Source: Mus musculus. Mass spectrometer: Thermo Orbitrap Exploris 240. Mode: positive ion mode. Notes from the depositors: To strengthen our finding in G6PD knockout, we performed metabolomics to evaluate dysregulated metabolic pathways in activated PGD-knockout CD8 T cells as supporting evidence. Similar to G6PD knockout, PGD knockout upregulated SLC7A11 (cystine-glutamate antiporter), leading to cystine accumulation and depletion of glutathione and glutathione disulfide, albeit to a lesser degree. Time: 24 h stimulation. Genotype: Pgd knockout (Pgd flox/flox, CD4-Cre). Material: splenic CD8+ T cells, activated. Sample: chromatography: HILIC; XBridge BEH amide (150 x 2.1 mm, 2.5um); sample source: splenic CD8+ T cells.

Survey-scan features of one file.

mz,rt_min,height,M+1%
509.948,15.81,7.0e6,8
550.950,15.81,6.4e6,8
485.987,15.81,6.3e6,-
591.952,15.81,5.2e6,10
661.974,15.81,3.9e6,42
673.955,15.81,3.6e6,12
808.940,15.81,3.1e6,19
714.956,15.81,3.1e6,14
622.952,15.81,3.0e6,12
866.982,15.81,3.0e6,23
516.987,15.81,2.9e6,-
685.935,15.81,2.7e6,9
578.962,15.81,2.5e6,-
580.472,15.81,2.1e6,-
621.473,15.81,1.7e6,-
890.943,15.81,1.5e6,21
925.024,15.81,1.4e6,26
825.980,15.81,1.2e6,51
703.476,15.81,1.1e6,-
697.916,15.81,1.1e6,-
948.985,15.81,1.1e6,34
351.997,15.81,1.1e6,-
656.914,15.81,1.1e6,40
849.942,15.81,1.0e6,-
434.000,15.81,1.0e6,-
686.436,15.81,9.9e5,-
744.478,15.81,9.4e5,-
878.962,15.81,9.2e5,32
727.438,15.81,9.2e5,59
832.901,15.81,8.3e5,-
750.898,15.81,8.2e5,-
785.480,15.81,8.2e5,-
738.918,15.82,1.4e6,-
390.994,15.82,1.4e6,-
269.006,15.82,1.4e6,-
186.990,15.82,1.2e6,-
202.078,15.82,9.3e5,-
187.002,15.82,7.8e5,-
227.991,15.84,1.6e6,22
469.936,15.84,1.2e6,-
187.991,15.84,1.2e6,-
375.958,15.84,8.3e5,-
128.954,15.85,5.3e7,1
398.924,15.85,7.6e6,6
376.942,15.85,3.2e6,-
533.910,15.85,1.7e6,-
492.908,15.85,1.7e6,-
439.926,15.85,1.6e6,-
350.919,15.85,1.3e6,-
586.892,15.85,1.1e6,-
542.928,15.85,1.0e6,-
293.955,15.85,8.0e5,-
668.895,15.85,7.8e5,-
545.890,15.85,7.3e5,-
250.949,15.87,1.4e7,3
332.952,15.87,8.6e6,5
316.921,15.87,5.6e6,4
246.933,15.87,1.7e6,-
268.916,15.87,1.4e6,-
438.917,15.87,1.1e6,-
504.889,15.87,9.6e5,-
482.907,15.87,9.3e5,-
520.920,15.87,8.3e5,-
460.925,15.87,8.2e5,-
410.905,15.87,7.1e5,-
210.957,15.89,2.5e6,-
400.903,15.89,1.3e6,-
422.885,15.89,9.7e5,-
128.953,15.90,5.2e7,1
234.918,15.90,8.6e6,2
164.930,15.90,4.1e6,-
274.910,15.90,3.4e6,2
318.900,15.90,2.3e6,-
424.865,15.90,7.3e5,-
168.946,15.92,5.1e6,-
186.912,15.92,1.9e6,-
305.157,15.92,1.7e6,13
142.948,15.92,1.7e6,-
340.882,15.92,1.5e6,4
226.905,15.92,1.4e6,-
402.883,15.92,9.9e5,-
144.927,15.92,9.7e5,-
217.105,15.93,5.3e6,8
261.131,15.93,3.9e6,10
133.097,16.33,1.6e7,6
155.079,16.33,1.4e6,4
265.187,16.33,7.8e5,10
151.096,16.60,8.9e5,-
195.123,16.63,4.4e6,-
203.150,16.68,3.0e6,8
156.077,16.68,1.5e6,-
283.175,16.77,8.2e5,11
156.077,16.84,1.9e6,-
151.096,16.90,8.5e5,-
239.149,16.93,3.1e6,11
265.112,17.00,2.7e6,12
175.122,17.02,7.8e5,4
197.101,17.04,8.3e5,6
175.119,17.06,6.7e7,7
176.116,17.08,8.9e5,6
130.086,17.12,1.4e6,7
147.113,17.17,4.6e6,7
256.175,17.26,8.7e5,-
195.123,17.38,4.7e6,-
300.202,17.38,1.3e6,13
151.096,17.64,9.6e5,-
189.160,17.69,1.7e6,9
156.077,17.82,1.3e6,-
239.149,19.96,1.1e6,-
